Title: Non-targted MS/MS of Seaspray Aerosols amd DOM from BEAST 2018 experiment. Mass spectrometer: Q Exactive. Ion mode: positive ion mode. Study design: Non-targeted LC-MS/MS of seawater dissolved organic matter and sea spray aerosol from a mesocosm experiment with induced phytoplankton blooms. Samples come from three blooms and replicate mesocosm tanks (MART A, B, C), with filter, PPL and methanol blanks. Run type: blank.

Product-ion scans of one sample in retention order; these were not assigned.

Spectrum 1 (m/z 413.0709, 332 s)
{148.0198, 0.02} / {247.7802, 0.02} / {372.1653, 0.15} / {410.9743, 0.03} / {413.0706, 1.00}

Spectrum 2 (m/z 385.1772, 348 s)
{79.8838, 0.04} / {83.9379, 0.05} / {91.8680, 0.04} / {94.9136, 0.05} / {144.8270, 0.04} / {168.8762, 0.05} / {317.2033, 0.10} / {324.3230, 0.11} / {343.1310, 0.09} / {344.1332, 0.80} / {385.1767, 1.00}

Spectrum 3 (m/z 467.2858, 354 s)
{83.0853, 0.15} / {98.9836, 0.09} / {101.0955, 0.24} / {124.9989, 0.03} / {143.0094, 0.12} / {199.0717, 1.00} / {299.1603, 0.75} / {385.1769, 0.47} / {399.1969, 0.05} / {399.2479, 0.38}

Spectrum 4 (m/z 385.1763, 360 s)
{91.8662, 0.07} / {92.0524, 0.04} / {123.0410, 0.06} / {137.0565, 0.04} / {182.0323, 0.04} / {215.7642, 0.04} / {287.1246, 0.05} / {317.2017, 0.04} / {343.1288, 0.06} / {344.1327, 0.55} / {385.1755, 1.00}

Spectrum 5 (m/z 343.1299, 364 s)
{95.0846, 0.05} / {163.0746, 0.07} / {241.8474, 0.03} / {260.1767, 0.03} / {283.1500, 0.06} / {291.9221, 0.04} / {343.1299, 1.00}

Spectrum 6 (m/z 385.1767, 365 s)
{123.0406, 0.08} / {237.1085, 0.04} / {343.1302, 0.10} / {344.1326, 0.45} / {385.1755, 1.00}

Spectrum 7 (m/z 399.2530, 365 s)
{75.0087, 0.07} / {83.0853, 0.26} / {98.9838, 0.13} / {101.0955, 0.41} / {113.0951, 0.09} / {143.0099, 0.23} / {161.0961, 0.07} / {174.8735, 0.08} / {199.0719, 1.00} / {287.1227, 0.61} / {299.1606, 0.35} / {315.1537, 0.25} / {358.1478, 0.22}

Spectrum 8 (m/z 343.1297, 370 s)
{194.9069, 0.04} / {283.1488, 0.05} / {305.9712, 0.04} / {343.1298, 1.00}

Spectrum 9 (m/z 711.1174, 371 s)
{126.9110, 0.05} / {140.9489, 0.06} / {182.0681, 0.05} / {199.0025, 0.05} / {337.7160, 0.05} / {371.1604, 1.00} / {412.1870, 0.06} / {419.4958, 0.05} / {422.2236, 0.05} / {439.1494, 0.25} / {507.1382, 0.08} / {711.1213, 0.84}

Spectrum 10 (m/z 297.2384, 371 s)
{82.9448, 0.02} / {90.9761, 0.03} / {91.0571, 0.04} / {109.1008, 0.02} / {110.0368, 0.03} / {129.1139, 0.02} / {161.0171, 0.02} / {255.0163, 0.02} / {256.2627, 0.04} / {266.9979, 0.04} / {281.0494, 0.03} / {283.0287, 0.12} / {297.2386, 1.00}

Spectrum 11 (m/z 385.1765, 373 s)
{91.8674, 0.07} / {92.0523, 0.04} / {123.0412, 0.09} / {197.0773, 0.03} / {301.3682, 0.03} / {317.2039, 0.07} / {343.1299, 0.09} / {344.1326, 0.46} / {385.1763, 1.00}

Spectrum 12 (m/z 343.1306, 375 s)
{81.9051, 0.03} / {91.8665, 0.03} / {95.0855, 0.03} / {106.8727, 0.03} / {144.9584, 0.03} / {253.1409, 0.03} / {283.1506, 0.07} / {325.2139, 0.05} / {343.1296, 1.00}

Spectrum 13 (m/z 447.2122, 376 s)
{83.0851, 0.05} / {90.9760, 0.02} / {91.8676, 0.04} / {185.1514, 0.07} / {215.0496, 0.07} / {245.0616, 0.07} / {297.1644, 0.03} / {327.1759, 0.37} / {357.1852, 0.09} / {387.1978, 0.19} / {417.2068, 0.33} / {447.2157, 1.00}

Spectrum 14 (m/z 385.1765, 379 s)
{92.0518, 0.02} / {123.0407, 0.04} / {137.0563, 0.02} / {254.1676, 0.02} / {343.1327, 0.06} / {344.1329, 0.40} / {385.1767, 1.00}

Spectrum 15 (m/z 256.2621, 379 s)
{80.9477, 0.03} / {88.0755, 0.08} / {129.9868, 0.03} / {163.9870, 0.10} / {187.0031, 0.12} / {190.0025, 0.04} / {192.0176, 0.05} / {194.0146, 0.03} / {213.0183, 0.04} / {215.0343, 0.12} / {233.0460, 0.04} / {256.2621, 1.00}

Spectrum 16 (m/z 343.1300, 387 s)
{93.0270, 0.03} / {253.1399, 0.05} / {283.1499, 0.14} / {313.1596, 0.12} / {343.1293, 1.00}

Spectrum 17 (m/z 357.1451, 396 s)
{78.0768, 0.02} / {83.0852, 0.07} / {91.0568, 0.13} / {93.0537, 0.03} / {123.1160, 0.03} / {124.1370, 0.02} / {125.1322, 0.03} / {133.8627, 0.02} / {135.8529, 0.02} / {155.1423, 0.03} / {159.0642, 0.05} / {185.1532, 0.07} / {209.0777, 0.02} / {224.9600, 0.02} / {270.9751, 0.03} / {287.0048, 0.10} / {297.0927, 0.13} / {297.1661, 0.13} / {325.1440, 0.03} / {327.1446, 0.02} / {327.1758, 1.00} / {327.2153, 0.04} / {357.1449, 0.84}

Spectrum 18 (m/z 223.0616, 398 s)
{144.8670, 0.15} / {152.0066, 0.14} / {167.0464, 0.15} / {205.1702, 0.22} / {223.0617, 1.00}

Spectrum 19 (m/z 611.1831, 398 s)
{91.0568, 0.79} / {92.0562, 0.06} / {114.0730, 0.09} / {149.0433, 0.09} / {167.0542, 0.25} / {168.0546, 0.05} / {221.0830, 0.07} / {222.0838, 0.05} / {225.0412, 0.07} / {239.0933, 0.41} / {240.0939, 0.24} / {268.9762, 0.12} / {269.9761, 0.07} / {285.0078, 0.53} / {286.0081, 0.35} / {299.0598, 0.36} / {300.0601, 0.31} / {303.0186, 0.07} / {304.0192, 0.06} / {344.9740, 0.06} / {345.9741, 0.05} / {355.0677, 0.82} / {356.0686, 1.00} / {359.0258, 0.04} / {373.0795, 0.08} / {374.0792, 0.13} / {416.0327, 0.09} / {418.9923, 0.08} / {419.9938, 0.14} / {611.1806, 0.07}

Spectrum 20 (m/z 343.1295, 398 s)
{91.8670, 0.04} / {253.1385, 0.05} / {283.1506, 0.10} / {313.1605, 0.08} / {343.1297, 1.00}

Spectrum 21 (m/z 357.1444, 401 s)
{81.0695, 0.02} / {83.0852, 0.05} / {123.0410, 0.02} / {125.1317, 0.03} / {137.0555, 0.02} / {155.1418, 0.01} / {159.0649, 0.02} / {185.1524, 0.10} / {209.0762, 0.03} / {297.0931, 0.08} / {297.1648, 0.13} / {327.1757, 0.84} / {357.1446, 1.00}

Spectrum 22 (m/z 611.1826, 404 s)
{91.0568, 0.85} / {92.0554, 0.09} / {92.0606, 0.04} / {114.0725, 0.10} / {149.0439, 0.10} / {167.0543, 0.28} / {168.0543, 0.10} / {221.0831, 0.09} / {222.0839, 0.06} / {225.0414, 0.04} / {239.0934, 0.43} / {240.0941, 0.28} / {268.9763, 0.08} / {269.9765, 0.07} / {283.0286, 0.05} / {285.0078, 0.49} / {286.0081, 0.36} / {299.0594, 0.36} / {300.0606, 0.32} / {303.0182, 0.08} / {304.0182, 0.05} / {344.9741, 0.07} / {345.9753, 0.07} / {355.0676, 0.72} / {356.0682, 1.00} / {373.0782, 0.09} / {374.0793, 0.14} / {415.0332, 0.04} / {416.0332, 0.08} / {418.9934, 0.10} / {419.9916, 0.16} / {490.0527, 0.04}

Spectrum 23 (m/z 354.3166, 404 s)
{75.0259, 0.18} / {77.0048, 0.13} / {79.0207, 0.45} / {80.9996, 0.07} / {85.1004, 0.05} / {91.8676, 0.07} / {93.0362, 0.56} / {95.0153, 1.00} / {97.1003, 0.09} / {103.0748, 0.12} / {107.0517, 0.13} / {116.0525, 0.08} / {117.0722, 0.63} / {118.0310, 0.17} / {121.0673, 0.10} / {131.0879, 0.52} / {135.0826, 0.07} / {140.0886, 0.07} / {145.1035, 0.15} / {147.0830, 0.18} / {149.0985, 0.08} / {163.1133, 0.08} / {200.9283, 0.06} / {313.2906, 0.41} / {321.8550, 0.06} / {331.3000, 0.69} / {342.4252, 0.05} / {354.3171, 0.28}

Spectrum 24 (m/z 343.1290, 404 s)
{91.8678, 0.06} / {178.1359, 0.03} / {210.7887, 0.04} / {283.1501, 0.11} / {306.0054, 0.04} / {313.1609, 0.06} / {343.1294, 1.00}

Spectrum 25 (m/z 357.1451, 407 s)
{83.0852, 0.04} / {123.0400, 0.01} / {125.1320, 0.02} / {155.1425, 0.01} / {159.0647, 0.02} / {185.0407, 0.01} / {185.1524, 0.05} / {188.9955, 0.01} / {197.0774, 0.01} / {209.0767, 0.03} / {297.0923, 0.08} / {297.1645, 0.08} / {327.1453, 0.01} / {327.1756, 0.54} / {327.2150, 0.02} / {357.1449, 1.00}

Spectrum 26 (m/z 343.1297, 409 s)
{253.1392, 0.07} / {266.2974, 0.04} / {279.7997, 0.05} / {283.1498, 0.07} / {313.1609, 0.10} / {328.3766, 0.05} / {343.1295, 1.00}

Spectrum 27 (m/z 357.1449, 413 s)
{83.0852, 0.03} / {91.8681, 0.01} / {105.9787, 0.01} / {123.0406, 0.01} / {137.0564, 0.01} / {155.1423, 0.01} / {159.0646, 0.01} / {163.1386, 0.01} / {185.0410, 0.01} / {185.1525, 0.03} / {209.0775, 0.02} / {215.2258, 0.01} / {297.0927, 0.05} / {297.1654, 0.07} / {327.1758, 0.34} / {327.2149, 0.02} / {329.3615, 0.01} / {357.1450, 1.00}

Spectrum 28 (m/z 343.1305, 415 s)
{160.0579, 0.04} / {246.1711, 0.04} / {283.1493, 0.05} / {313.1603, 0.11} / {343.1295, 1.00}

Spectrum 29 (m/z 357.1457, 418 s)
{83.0852, 0.02} / {91.8648, 0.01} / {123.0410, 0.01} / {125.1316, 0.01} / {137.0560, 0.01} / {159.0640, 0.01} / {185.1523, 0.03} / {197.0774, 0.01} / {209.0773, 0.03} / {279.8296, 0.01} / {297.0930, 0.04} / {297.1648, 0.04} / {327.1759, 0.25} / {340.3426, 0.01} / {352.7075, 0.01} / {357.1450, 1.00}

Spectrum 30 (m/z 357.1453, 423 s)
{83.0849, 0.02} / {91.8653, 0.01} / {137.0564, 0.01} / {152.9514, 0.01} / {185.1520, 0.02} / {209.0773, 0.02} / {283.1143, 0.01} / {297.0928, 0.04} / {297.1639, 0.04} / {297.2227, 0.01} / {327.1391, 0.02} / {327.1759, 0.22} / {327.2148, 0.01} / {357.1449, 1.00}
